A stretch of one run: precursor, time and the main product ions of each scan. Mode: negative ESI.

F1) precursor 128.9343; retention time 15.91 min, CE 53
    59.9149 = 80
    90.5739 = 83
    104.4893 = 87
    122.7673 = 100

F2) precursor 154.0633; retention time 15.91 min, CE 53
    60.0801 = 28
    93.0466 = 100
    135.1450 = 31
    137.0375 = 35
    154.0635 = 65

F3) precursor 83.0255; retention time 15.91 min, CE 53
    62.8550 = 37
    83.0257 = 100

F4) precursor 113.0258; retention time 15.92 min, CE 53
    61.8960 = 13
    68.9959 = 100
    81.8134 = 13

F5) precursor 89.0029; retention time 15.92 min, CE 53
    71.0139 = 100
    87.0092 = 65

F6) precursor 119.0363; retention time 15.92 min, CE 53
    53.6865 = 88
    55.6428 = 74
    56.6991 = 67
    69.3899 = 74
    91.9748 = 94
    101.9368 = 100

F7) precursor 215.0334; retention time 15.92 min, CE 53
    50.6605 = 77
    54.3644 = 79
    57.4125 = 89
    60.6778 = 70
    85.5750 = 76
    87.3591 = 84
    177.1205 = 93
    180.5263 = 100

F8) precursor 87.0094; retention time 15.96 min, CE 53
    50.8462 = 15
    51.4473 = 19
    53.9697 = 15
    56.8187 = 14
    56.9713 = 20
    58.7772 = 14
    87.0092 = 100

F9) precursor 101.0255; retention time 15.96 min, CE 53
    52.0272 = 42
    59.0137 = 34
    73.0296 = 100
    84.9358 = 41
    90.0649 = 46

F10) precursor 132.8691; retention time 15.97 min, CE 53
    65.1207 = 14
    69.4411 = 13
    72.7548 = 13
    76.3322 = 18
    84.0082 = 17
    132.8692 = 100

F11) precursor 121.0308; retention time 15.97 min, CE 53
    69.8781 = 25
    91.9032 = 24
    91.9708 = 29
    91.9760 = 49
    114.0841 = 32
    121.0310 = 100

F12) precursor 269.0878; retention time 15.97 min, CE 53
    51.8337 = 55
    60.4337 = 60
    63.0980 = 60
    82.5245 = 63
    84.2342 = 54
    88.3801 = 60
    89.0251 = 100
    96.5298 = 63

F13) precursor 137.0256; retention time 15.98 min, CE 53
    54.6500 = 14
    60.6060 = 17
    70.5120 = 16
    87.3847 = 18
    93.0354 = 100
    106.8614 = 17
    125.6221 = 19

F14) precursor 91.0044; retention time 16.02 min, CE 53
    51.1293 = 66
    51.7460 = 68
    53.8736 = 79
    56.5127 = 87
    59.1646 = 73
    65.5028 = 72
    67.5371 = 69
    69.1397 = 100
    69.9046 = 86
    74.3539 = 81

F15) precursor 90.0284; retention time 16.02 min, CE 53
    81.6360 = 5
    82.3533 = 5
    87.5906 = 4
    87.9100 = 4
    90.0285 = 100

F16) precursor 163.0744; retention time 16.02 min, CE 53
    52.9794 = 14
    57.0240 = 14
    72.0345 = 31
    87.0539 = 19
    100.0576 = 89
    145.0507 = 25
    163.0752 = 100

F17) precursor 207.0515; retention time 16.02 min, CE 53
    50.5934 = 88
    57.1992 = 80
    59.2181 = 100
    170.3391 = 98

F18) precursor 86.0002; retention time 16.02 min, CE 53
    64.3586 = 33
    76.7866 = 36
    86.0000 = 100

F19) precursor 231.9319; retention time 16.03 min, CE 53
    60.2173 = 72
    83.2896 = 81
    83.7407 = 98
    95.0652 = 85
    193.6738 = 88
    199.9570 = 100

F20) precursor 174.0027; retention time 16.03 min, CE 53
    51.1608 = 22
    53.1771 = 19
    61.8392 = 19
    61.9884 = 100
    77.5867 = 22
    100.0103 = 25
    106.1005 = 23
    108.4312 = 26
    112.2157 = 23
    125.7729 = 24

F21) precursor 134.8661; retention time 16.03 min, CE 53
    56.7740 = 24
    62.8363 = 29
    72.2379 = 35
    75.0090 = 100
    117.5276 = 34
    134.8667 = 63

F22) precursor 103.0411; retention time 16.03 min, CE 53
    53.6612 = 82
    60.4449 = 69
    84.1157 = 87
    87.3447 = 87
    93.0363 = 100

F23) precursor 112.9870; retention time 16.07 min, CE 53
    58.9404 = 12
    68.9957 = 100
    69.9514 = 11
    112.9867 = 15

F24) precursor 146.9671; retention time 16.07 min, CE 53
    53.9966 = 72
    58.0311 = 61
    91.9735 = 100
    102.9497 = 82
    120.0594 = 77
    133.1240 = 73
    138.9103 = 67

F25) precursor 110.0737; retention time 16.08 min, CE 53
    80.0384 = 39
    81.0462 = 29
    103.1272 = 13
    110.0736 = 100

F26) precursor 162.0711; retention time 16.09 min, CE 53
    53.0531 = 37
    75.9161 = 45
    99.0542 = 100
    100.0580 = 76
    114.1361 = 46
    117.0788 = 64
    144.0467 = 52
    162.0708 = 91

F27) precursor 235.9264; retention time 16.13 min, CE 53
    59.3241 = 95
    80.0852 = 79
    82.3375 = 79
    135.8199 = 100
    162.3537 = 89

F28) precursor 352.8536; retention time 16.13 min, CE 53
    50.6210 = 60
    51.0442 = 77
    84.4196 = 82
    111.6729 = 87
    115.4026 = 84
    116.6512 = 83
    128.4704 = 83
    143.7666 = 81
    178.3036 = 100
    283.2134 = 100
    314.1600 = 89

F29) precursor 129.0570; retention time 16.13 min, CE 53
    55.5216 = 38
    64.5667 = 40
    67.7981 = 43
    79.4523 = 57
    82.3297 = 37
    84.9437 = 100
    85.1058 = 39

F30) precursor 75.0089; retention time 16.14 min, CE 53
    54.4116 = 8
    62.8054 = 8
    64.2406 = 7
    69.0590 = 9
    72.1481 = 8
    75.0090 = 100

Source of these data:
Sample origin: Rattus norvegicus
Instrument: Thermo Q Exactive Orbitrap
Health: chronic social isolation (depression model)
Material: serum
Treatment: fluoxetine
Time: 3 weeks treatment
Dose: 15 mg/kg/day
Sample: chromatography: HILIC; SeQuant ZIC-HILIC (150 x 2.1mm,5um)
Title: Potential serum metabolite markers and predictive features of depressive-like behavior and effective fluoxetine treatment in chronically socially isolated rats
